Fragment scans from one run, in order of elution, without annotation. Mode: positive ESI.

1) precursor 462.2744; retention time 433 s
[214.1059, 10] [215.1695, 8] [356.2758, 6] [359.1841, 15]
[408.2578, 10] [410.2655, 14] [426.2289, 28] [427.2617, 19]
[428.2106, 11] [442.2136, 12] [443.2867, 13] [444.2196, 100]
[445.2077, 24] [446.1703, 5]

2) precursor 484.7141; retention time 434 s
[271.1783, 6] [422.2233, 9] [424.3590, 6] [430.1089, 6]
[437.0871, 8] [438.2371, 6] [440.2077, 9] [448.2245, 16]
[449.2132, 18] [450.1762, 21] [465.1798, 31] [466.1948, 100]
[467.2244, 47] [468.2252, 36]

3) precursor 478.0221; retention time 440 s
[214.0929, 16] [375.1211, 16] [408.2563, 25] [418.1953, 18]
[422.1958, 16] [424.1902, 28] [426.2180, 48] [440.1851, 29]
[442.2167, 47] [444.2455, 64] [458.1542, 73] [459.2509, 34]
[460.2049, 100] [461.1531, 28]

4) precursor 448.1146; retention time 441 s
[257.1000, 8] [359.0976, 8] [384.2108, 7] [394.2314, 13]
[402.1959, 7] [404.1905, 8] [410.2267, 15] [411.2700, 7]
[412.1943, 40] [414.1025, 11] [428.2023, 53] [429.2275, 23]
[430.1980, 100] [431.1657, 25]

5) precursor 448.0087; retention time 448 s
[200.0608, 12] [324.1700, 10] [342.1589, 19] [386.2676, 14]
[394.2256, 22] [396.2130, 10] [402.2573, 14] [404.1534, 13]
[410.2101, 38] [412.1877, 30] [428.2328, 100] [429.2154, 36]
[430.2094, 97] [431.2199, 22]

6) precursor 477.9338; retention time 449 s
[214.0942, 18] [408.2303, 21] [424.2445, 22] [426.2753, 37]
[432.1966, 21] [433.2730, 11] [440.2475, 30] [441.2226, 16]
[442.2338, 98] [444.2183, 23] [458.2251, 92] [459.2277, 58]
[460.2033, 100] [461.2000, 29]

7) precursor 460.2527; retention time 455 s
[359.1713, 90] [360.1847, 23] [398.1919, 20] [406.1922, 14]
[415.1770, 12] [416.2056, 13] [423.1956, 13] [424.1881, 53]
[425.2379, 24] [440.1630, 24] [441.1904, 62] [442.1950, 100]
[443.2711, 36] [444.2610, 24]

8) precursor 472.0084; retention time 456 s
[267.1084, 8] [359.0828, 10] [375.1099, 9] [401.2037, 9]
[402.0182, 25] [427.0426, 43] [434.2307, 11] [435.2161, 15]
[436.2061, 27] [437.1955, 18] [452.2234, 42] [453.2214, 48]
[454.1995, 100] [455.2252, 44]

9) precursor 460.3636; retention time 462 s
[194.0944, 16] [229.1408, 9] [359.1823, 54] [360.1334, 14]
[398.1640, 15] [406.1656, 11] [408.2378, 9] [424.2163, 60]
[425.2603, 13] [426.1942, 20] [441.2421, 25] [442.2050, 100]
[443.1902, 38] [444.2676, 19]

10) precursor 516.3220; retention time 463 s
[256.1218, 16] [357.1204, 8] [402.3085, 6] [407.2023, 9]
[454.1682, 9] [473.1754, 6] [480.2257, 8] [481.4001, 6]
[482.1897, 11] [483.2625, 7] [497.2450, 31] [498.2265, 100]
[499.2153, 51] [500.2010, 29]

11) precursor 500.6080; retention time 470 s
[208.0715, 49] [245.1434, 18] [269.1516, 11] [271.1390, 18]
[278.0978, 14] [315.1254, 69] [316.0829, 11] [464.2230, 13]
[465.2529, 13] [481.2112, 38] [482.2175, 100] [483.2089, 71]
[484.1746, 28] [484.3352, 12]

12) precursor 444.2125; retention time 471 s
[214.0655, 10] [336.1807, 8] [354.1751, 19] [372.1699, 12]
[382.2110, 5] [390.2417, 16] [398.1918, 12] [406.2544, 6]
[408.2181, 56] [409.1949, 18] [424.2283, 28] [425.2493, 11]
[426.2258, 100] [427.2569, 24]

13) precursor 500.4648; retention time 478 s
[208.0757, 73] [243.0581, 19] [245.0982, 26] [271.1288, 19]
[277.9958, 14] [315.1396, 82] [373.1303, 12] [428.1380, 13]
[454.2173, 17] [465.2928, 21] [481.2411, 30] [482.2034, 100]
[483.1963, 67] [484.2023, 39]

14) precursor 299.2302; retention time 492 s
[153.1205, 7] [171.0596, 7] [221.2348, 6] [225.2208, 6]
[235.2540, 9] [244.2063, 14] [245.1602, 24] [246.1206, 8]
[263.1755, 55] [264.2281, 11] [279.2291, 24] [280.2475, 100]
[281.2314, 31] [282.2128, 9]

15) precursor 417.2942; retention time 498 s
[155.9849, 3] [299.1385, 10] [325.1406, 100] [326.1314, 21]
[344.1929, 3] [345.1329, 5] [346.1526, 4] [370.1407, 8]
[372.2022, 7] [397.2739, 3] [398.2017, 18] [399.1266, 7]
[400.1475, 13]

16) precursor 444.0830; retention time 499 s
[194.1415, 5] [214.1046, 9] [317.1991, 6] [341.1640, 16]
[342.1930, 6] [343.1614, 100] [344.1843, 22] [354.1488, 6]
[408.2943, 27] [409.2070, 6] [424.2361, 10] [425.2451, 8]
[426.2120, 66] [427.1992, 21]

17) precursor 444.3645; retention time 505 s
[168.1114, 5] [299.1206, 6] [317.1906, 6] [325.1516, 8]
[343.1600, 100] [344.1947, 16] [355.1725, 6] [398.1836, 8]
[400.2455, 5] [408.2877, 13] [409.1823, 9] [425.2797, 16]
[426.2166, 70] [427.2402, 24]

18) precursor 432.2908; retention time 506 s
[378.2305, 3] [384.2192, 4] [396.2313, 21] [397.2405, 5]
[402.2119, 3] [412.2676, 6] [414.2416, 100] [415.1496, 71]
[416.1748, 9]

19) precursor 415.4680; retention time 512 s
[119.1070, 59] [133.0703, 10] [203.1396, 14] [215.1371, 7]
[277.0504, 8] [295.1077, 15] [300.1375, 8] [302.1685, 9]
[342.1667, 24] [378.1974, 26] [380.1702, 12] [396.1859, 100]
[397.1629, 24] [398.2429, 58]

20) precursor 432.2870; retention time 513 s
[378.2459, 5] [396.2399, 16] [397.2319, 4] [412.3162, 6]
[414.2197, 100] [415.1866, 28]

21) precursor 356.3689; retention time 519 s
[150.0956, 4] [284.1624, 6] [285.1730, 13] [286.1186, 8]
[325.1417, 100] [326.1279, 25]

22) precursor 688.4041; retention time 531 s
[301.1782, 28] [302.1441, 3] [410.1503, 100] [411.1169, 22]

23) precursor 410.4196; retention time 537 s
[150.0210, 17] [161.1177, 13] [162.0017, 15] [176.0106, 17]
[214.0641, 9] [257.1773, 16] [261.1494, 8] [283.1170, 40]
[284.1342, 7] [366.1282, 6] [382.2448, 8] [391.1714, 6]
[392.1655, 100] [393.1552, 20]

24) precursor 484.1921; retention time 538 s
[271.1725, 14] [295.2415, 5] [357.1371, 4] [422.1339, 4]
[438.2263, 8] [440.2325, 10] [441.1731, 5] [448.1827, 4]
[460.0383, 7] [464.2057, 12] [465.1734, 8] [466.2212, 100]
[467.2163, 37] [468.1597, 9]

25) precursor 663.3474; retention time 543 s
[299.1921, 17] [343.1566, 100] [344.1712, 13]

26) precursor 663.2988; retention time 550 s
[299.2136, 18] [343.1577, 100] [344.1655, 20]

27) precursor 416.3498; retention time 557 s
[198.1354, 5] [243.2173, 6] [261.2165, 9] [302.2030, 24]
[304.2569, 5] [326.1645, 7] [344.2009, 11] [356.2395, 7]
[370.3103, 7] [374.2673, 11] [380.2626, 49] [381.2342, 13]
[398.2359, 100] [399.2469, 25]

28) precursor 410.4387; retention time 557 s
[170.1648, 5] [199.1513, 6] [214.0738, 25] [215.1548, 13]
[224.1155, 6] [265.1257, 3] [392.2473, 100] [393.2292, 32]
[394.2272, 3]

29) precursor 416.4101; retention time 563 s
[156.1359, 6] [200.0807, 7] [261.1508, 9] [302.2148, 24]
[303.2326, 6] [326.2234, 9] [344.2786, 11] [370.2439, 5]
[374.2162, 11] [375.2611, 5] [380.2660, 37] [381.2448, 11]
[398.2415, 100] [399.2157, 21]

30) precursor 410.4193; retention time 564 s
[170.1573, 6] [199.1312, 4] [212.0980, 4] [214.1069, 22]
[215.1836, 8] [224.1168, 7] [283.0991, 6] [353.2045, 4]
[391.2665, 7] [392.2591, 100] [393.2083, 21] [394.2176, 4]

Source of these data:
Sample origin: Fungi
MS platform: amaZon X
Preparation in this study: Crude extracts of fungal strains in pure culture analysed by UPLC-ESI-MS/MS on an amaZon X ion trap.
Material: crude extract of pure fungal culture
Method: UPLC-ESI-MS/MS, amaZon X
Setting: root endosphere isolate
Data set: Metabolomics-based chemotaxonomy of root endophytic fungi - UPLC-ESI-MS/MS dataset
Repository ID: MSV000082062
